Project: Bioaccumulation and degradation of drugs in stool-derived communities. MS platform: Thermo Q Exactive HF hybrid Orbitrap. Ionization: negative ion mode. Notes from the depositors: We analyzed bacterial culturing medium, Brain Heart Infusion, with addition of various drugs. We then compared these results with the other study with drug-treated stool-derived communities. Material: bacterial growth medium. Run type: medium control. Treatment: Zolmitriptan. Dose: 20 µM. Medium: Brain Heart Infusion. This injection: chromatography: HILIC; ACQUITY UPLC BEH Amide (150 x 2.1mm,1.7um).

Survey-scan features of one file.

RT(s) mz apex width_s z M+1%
172 250.093 4.5e5 5 - -
172 414.200 4.0e5 2 - -
172 379.082 3.5e5 2 - -
172 166.965 3.1e5 2 - -
172 168.042 2.5e5 2 - -
172 557.258 2.2e5 2 - -
172 373.221 2.1e5 4 - -
172 311.038 2.1e5 2 - -
172 416.252 1.9e5 3 - -
172 618.237 1.8e5 2 - -
172 320.146 1.6e5 2 - -
172 218.030 1.5e5 2 - -
172 412.257 1.5e5 3 - -
173 403.184 1.4e6 3 1 13
173 433.194 1.1e6 2 - -
173 323.029 8.2e5 2 - -
173 304.115 7.5e5 2 - -
173 373.192 4.0e5 3 - -
173 419.179 3.7e5 3 - -
173 460.205 3.6e5 7 - -
173 518.173 3.5e5 2 - -
173 167.997 3.3e5 3 - -
173 276.139 3.1e5 2 - -
173 543.690 2.6e5 4 2 49
173 587.268 2.6e5 3 - -
173 396.189 2.5e5 3 - -
173 447.173 2.1e5 5 - -
173 487.216 2.0e5 2 - -
173 395.131 1.7e5 2 - -
173 375.152 1.5e5 3 - -
173 453.210 1.5e5 2 - -
173 515.266 1.4e5 2 - -
173 178.072 5.3e5 2 - -
173 473.091 5.0e5 2 - -
173 329.147 4.4e5 2 - -
173 544.226 4.1e5 2 - -
173 422.178 2.3e5 2 - -
173 348.141 2.3e5 2 - -
174 246.109 7.6e5 2 - -
174 345.214 6.9e5 6 - -
174 253.131 6.7e5 2 - -
174 677.339 4.5e5 2 - -
174 343.162 2.8e5 2 - -
174 206.067 2.6e5 1 - -
174 547.289 2.1e5 2 - -
174 420.236 1.9e5 3 - -
174 400.232 1.7e5 4 - -
174 201.124 1.4e5 5 - -
174 115.003 1.1e6 2 - -
174 161.056 9.3e5 3 - -
174 114.019 5.2e5 2 - -
174 537.063 5.0e5 1 - -
174 185.056 4.8e5 2 - -
174 371.157 3.7e5 2 - -
174 133.027 3.1e5 2 - -
174 336.168 3.0e5 2 - -
174 543.242 3.0e5 2 - -
174 405.071 2.7e5 2 - -
174 85.028 2.7e5 5 - -
174 236.023 2.6e5 3 - -
174 198.991 2.3e5 2 - -
174 329.194 2.3e5 2 - -
174 191.038 2.1e5 2 - -
174 279.018 1.9e5 2 - -
174 71.013 1.6e5 2 - -
174 483.294 1.0e6 2 1 24
174 257.125 5.0e5 3 - -
174 308.162 4.3e5 3 - -
174 415.124 3.7e5 2 - -
174 373.066 3.7e5 2 - -
174 257.114 3.3e5 2 - -
174 88.987 3.2e5 4 - -
174 204.015 2.6e5 2 - -
174 310.152 1.7e5 4 - -
174 412.883 1.6e5 2 - -
174 617.243 1.4e5 2 - -
174 202.997 1.3e5 2 - -
175 322.045 1.2e6 2 - -
175 196.950 1.2e6 2 - -
175 202.083 6.5e5 3 - -
175 294.928 5.7e5 2 - -
175 158.925 4.9e5 2 - -
175 581.271 4.5e5 2 - -
175 178.940 4.1e5 2 - -
175 401.108 4.0e5 2 - -
175 559.237 4.0e5 5 - -
175 331.055 3.3e5 2 - -
175 197.895 3.1e5 2 - -
175 272.089 2.4e5 2 - -
175 412.113 2.3e5 3 - -
175 97.238 2.2e5 2 - -
175 355.103 2.2e5 2 - -
175 73.231 1.8e5 2 - -
175 96.701 1.8e5 2 - -
175 332.110 1.7e5 4 - -
175 355.091 1.6e5 2 - -
175 207.051 1.2e5 3 - -
175 303.131 7.2e5 2 - -
175 342.143 5.8e5 2 - -
175 443.632 4.3e5 2 2 46
175 216.928 4.1e5 2 - -
175 420.021 3.9e5 2 - -
175 164.956 3.7e5 3 - -
175 301.188 3.7e5 3 - -
175 264.146 3.5e5 2 - -
175 238.003 2.4e5 2 - -
175 314.906 2.1e5 2 - -
175 376.136 2.0e5 3 - -
176 190.968 1.0e6 3 - -
176 460.028 6.0e5 2 - -
176 210.962 3.8e5 2 - -
176 251.115 2.4e5 3 - -
176 406.075 1.8e5 3 - -
176 270.157 1.5e5 2 - -
176 369.058 9.8e5 2 - -
176 467.035 8.7e5 1 - -
176 300.049 5.9e5 2 - -
176 423.163 5.1e5 4 2 46
176 433.158 5.1e5 3 - -
176 330.071 2.7e5 2 - -
176 229.156 1.7e5 11 - -
176 199.001 1.4e5 6 - -
177 274.105 1.1e6 3 - -
177 673.269 5.8e5 2 1 39
177 383.059 5.4e5 2 - -
177 543.170 5.2e5 2 - -
177 444.247 5.1e5 3 - -
177 328.174 4.8e5 2 - -
177 479.146 3.0e5 3 - -
177 404.131 2.9e5 2 - -
177 307.115 2.8e5 3 - -
177 293.099 2.7e5 3 - -
177 297.083 2.1e5 4 - -
177 502.252 1.6e5 3 - -
177 501.268 1.6e5 3 - -
177 469.278 1.4e6 3 1 26
177 393.222 1.4e6 2 - -
177 188.067 1.4e6 2 - -
177 308.099 1.3e6 3 - -
177 174.101 1.2e6 2 - -
177 246.073 1.1e6 2 1 11
177 156.077 9.2e5 2 - -
177 619.305 8.9e5 2 - -
177 180.148 6.7e5 2 - -
177 93.045 4.4e5 2 - -
177 236.077 3.9e5 4 - -
177 61.987 3.6e5 10 - -
177 420.174 3.5e5 2 - -
177 673.318 2.8e5 3 - -
177 379.136 2.7e5 3 - -
177 165.040 2.5e5 3 - -
177 262.104 2.3e5 4 - -
177 531.279 2.0e5 3 - -
177 331.199 1.4e6 3 1 16
177 259.105 9.9e5 2 - -
177 292.115 9.5e5 2 - -
177 190.072 9.0e5 4 1 13
177 242.151 8.7e5 3 - -
177 266.088 8.3e5 3 1 15
177 567.334 7.4e5 2 - -
177 155.059 6.3e5 3 - -
177 472.205 5.5e5 1 - -
177 195.051 5.5e5 4 - -
177 239.115 4.8e5 2 - -
177 362.121 4.6e5 4 - -
177 376.101 4.1e5 2 - -
177 387.152 3.0e5 2 - -
177 430.231 2.7e5 3 - -
177 110.071 2.7e5 2 - -
177 402.236 2.4e5 2 - -
177 455.263 1.8e5 2 - -
177 432.174 1.3e5 4 - -
178 243.062 1.2e6 2 - -
178 179.056 1.2e6 4 - -
178 215.067 1.1e6 2 - -
178 68.995 7.0e5 13 - -
178 325.162 6.9e5 2 - -
178 290.100 6.7e5 3 - -
178 388.147 6.7e5 2 - -
178 289.116 6.4e5 2 - -
178 153.148 5.4e5 2 - -
178 358.210 4.7e5 2 - -
178 361.137 4.4e5 3 - -
178 162.040 4.4e5 3 - -
178 280.104 4.4e5 4 - -
178 505.179 4.3e5 3 - -
178 372.225 3.6e5 6 - -
178 250.093 3.4e5 4 - -
178 331.126 3.4e5 3 - -
178 317.110 3.3e5 4 - -
178 276.084 3.0e5 4 - -
178 146.095 3.0e5 1 - -
178 460.242 3.0e5 3 1 34
178 248.089 2.9e5 2 - -
178 367.136 2.8e5 3 - -
178 326.147 2.7e5 2 - -
178 388.220 2.3e5 2 - -
178 206.067 2.2e5 3 - -
178 420.235 2.2e5 2 - -
178 390.116 2.2e5 2 - -
178 340.162 2.1e5 2 - -
178 474.257 2.1e5 4 - -
178 432.247 1.8e5 2 - -
178 814.795 1.8e5 3 - -
178 375.152 1.8e5 3 - -
178 418.158 1.7e5 3 - -
178 367.174 1.6e5 2 - -
178 428.227 1.6e5 2 - -
178 313.188 1.5e5 2 - -
178 245.023 1.4e5 2 - -
178 177.059 1.4e5 3 - -
178 105.018 1.4e5 2 - -
178 487.252 1.3e5 5 - -
178 211.083 1.0e6 3 1 14
178 171.041 9.0e5 2 - -
178 116.928 8.7e5 14 - -
178 287.173 8.4e5 2 - -
178 89.023 6.8e5 7 - -
178 406.220 6.3e5 2 1 24
178 460.224 6.1e5 2 - -
178 337.125 5.5e5 3 - -
178 189.051 5.0e5 3 - -
178 320.110 4.7e5 3 - -
178 359.194 4.4e5 3 - -
178 347.121 4.1e5 4 - -
178 492.294 4.0e5 2 - -
178 365.120 3.8e5 3 - -
178 305.018 3.6e5 2 - -
178 382.174 3.3e5 2 - -
178 357.104 3.1e5 2 - -
178 516.279 2.9e5 2 - -
178 245.089 2.9e5 2 - -
178 318.094 2.8e5 2 - -
178 317.183 2.7e5 3 - -
178 485.201 2.7e5 6 - -
178 391.147 2.3e5 3 - -
178 445.242 2.3e5 1 - -
178 444.175 2.2e5 2 - -
178 531.206 1.9e5 2 - -
178 378.152 1.8e5 2 - -
178 473.273 1.6e5 3 - -
178 294.029 1.5e5 3 - -
178 201.124 1.4e5 6 - -
178 132.923 1.3e5 3 - -
179 115.920 6.6e5 10 - -
179 497.102 5.1e5 2 - -
179 87.008 3.6e5 3 - -
179 395.131 2.4e5 3 - -
179 314.112 1.9e5 2 - -
179 403.147 1.6e5 3 - -
179 293.049 1.2e5 7 - -
179 282.121 1.2e6 3 1 15
179 491.164 1.1e6 3 1 20
179 348.105 7.6e5 3 1 17
179 229.047 4.3e5 3 - -
179 519.158 3.8e5 2 - -
179 316.115 2.4e5 4 - -
179 242.078 2.4e5 3 - -
179 306.095 1.8e5 2 - -
179 312.132 1.6e5 2 - -
179 417.103 1.6e5 2 - -
179 377.132 1.2e5 3 - -
180 294.083 1.1e6 4 1 12
180 245.126 9.0e5 3 - -
180 274.152 7.4e5 2 - -
180 345.178 4.2e5 3 1 14
180 191.009 3.4e5 9 - -
180 462.185 3.2e5 3 - -
180 532.238 3.2e5 3 - -
180 660.809 3.2e5 3 2 66
180 520.750 2.3e5 2 2 50
180 490.180 2.0e5 3 - -
180 540.172 1.6e5 3 - -
180 576.781 1.4e5 2 - -
180 201.051 5.9e5 3 - -
180 317.147 4.8e5 3 - -
180 217.119 3.3e5 5 - -
180 404.142 3.3e5 3 1 18
180 681.178 1.9e5 2 - -
180 191.033 1.6e5 9 - -
180 704.239 1.5e5 2 - -
180 191.003 1.4e5 4 - -
180 538.706 1.4e5 3 2 48
180 230.126 7.4e5 2 1 11
180 191.070 5.9e5 7 - -
180 304.526 3.3e5 2 - -
180 521.739 3.2e5 3 2 45
180 374.132 3.1e5 4 1 18
180 224.068 3.0e5 3 - -
180 361.045 2.3e5 2 - -
180 336.042 1.7e5 3 - -
180 414.284 1.6e5 4 - -
180 610.060 1.4e5 2 - -
180 381.115 1.3e5 3 - -
181 302.147 7.8e5 2 1 11
181 335.157 7.8e5 3 1 11
181 269.089 6.4e5 3 1 11
181 324.529 5.3e5 2 2 28
181 268.105 4.1e5 3 1 13
181 303.167 3.3e5 2 - -
181 161.093 2.7e5 3 - -
181 359.169 1.9e5 3 - -
181 386.278 1.7e5 4 - -
181 228.062 1.6e5 2 - -
181 340.126 1.5e5 3 - -
181 487.211 1.5e5 3 2 56
181 505.191 1.3e5 2 - -
181 273.157 5.8e5 2 1 13
181 203.103 3.7e5 3 - -
181 652.343 2.3e5 3 - -
181 513.124 1.9e5 3 - -
181 477.148 1.6e5 3 - -
181 620.218 1.5e5 2 - -
181 370.137 1.4e5 3 - -
181 448.169 1.3e5 3 - -
182 301.163 6.8e5 2 1 11
182 260.137 5.8e5 3 1 10
182 395.241 4.9e5 2 1 19
182 288.132 4.5e5 2 - -
182 87.008 3.7e5 8 - -
182 589.280 3.3e5 2 2 61
182 191.011 3.2e5 8 - -
182 616.295 1.8e5 3 - -
182 403.183 1.6e5 2 - -
182 402.200 8.4e5 2 1 16
182 259.141 8.2e5 3 1 12
182 333.060 7.9e5 2 1 12
182 112.936 6.6e5 2 - -
182 361.173 3.6e5 3 1 16
182 184.001 2.6e5 3 - -
182 287.148 2.6e5 3 - -
182 569.684 1.8e5 3 2 46
182 405.127 1.7e5 5 - -
182 333.178 1.5e5 3 - -
182 242.115 1.5e5 2 - -
182 354.062 1.3e5 2 - -
183 307.151 1.4e6 4 1 12
183 621.201 5.5e5 2 1 35
183 515.320 5.1e5 2 1 29
183 389.168 2.9e5 2 - -
183 360.189 2.2e5 2 - -
183 319.037 1.3e5 2 - -
183 289.152 1.3e5 2 - -
183 352.108 1.2e5 4 - -
183 549.181 5.2e5 2 1 26
183 388.184 2.5e5 3 - -
183 606.075 2.3e5 2 - -
183 564.180 2.1e5 2 - -
183 375.152 2.0e5 3 - -
183 347.157 5.3e5 2 1 17
183 578.689 4.3e5 4 2 50
183 324.037 3.4e5 2 - -
183 344.040 3.3e5 2 - -
183 338.067 1.8e5 2 - -
183 458.078 1.5e5 2 - -
184 113.936 8.2e5 2 - -
184 79.956 2.3e5 2 - -
184 195.859 1.9e5 2 - -
184 129.019 1.4e5 14 - -
185 196.923 1.2e6 2 - -
185 210.904 1.1e6 2 - -
185 89.024 5.5e5 2 - -
185 288.987 4.9e5 2 - -
185 97.959 3.4e5 2 - -
185 196.931 2.0e5 2 - -
185 129.936 1.7e5 5 - -
185 195.926 1.7e5 2 - -
185 158.978 1.3e6 3 1 14
185 282.157 5.0e5 3 1 16
185 196.885 3.0e5 3 - -
185 356.990 2.8e5 2 - -
185 216.909 2.5e5 3 - -
185 164.934 1.8e5 2 - -
185 174.937 1.3e5 2 - -
185 116.071 1.2e6 3 - -
185 259.023 6.9e5 3 - -
185 421.076 4.4e5 3 - -
185 458.030 1.8e5 2 2 30
186 350.103 5.3e5 2 - -
186 301.199 3.4e5 3 - -
186 618.672 2.2e5 3 2 47
186 273.193 4.8e5 3 1 14
187 457.539 2.4e5 2 - -
187 530.295 1.4e5 3 - -
187 489.055 1.4e5 2 - -
187 116.071 1.0e6 2 - -
187 477.541 2.3e5 3 1 28
188 191.065 2.6e5 1 - -
188 128.035 1.2e6 1 - -
188 87.008 2.6e5 3 - -
188 68.995 6.9e5 2 - -
189 477.050 2.3e5 3 1 24
189 497.053 1.8e5 2 2 38
189 111.008 1.1e6 3 - -
190 146.938 9.3e5 4 - -
190 128.035 1.2e6 2 - -
190 190.972 5.4e5 6 1 6
191 111.008 1.2e6 8 - -
191 87.008 3.0e5 3 - -
191 68.995 7.6e5 3 - -
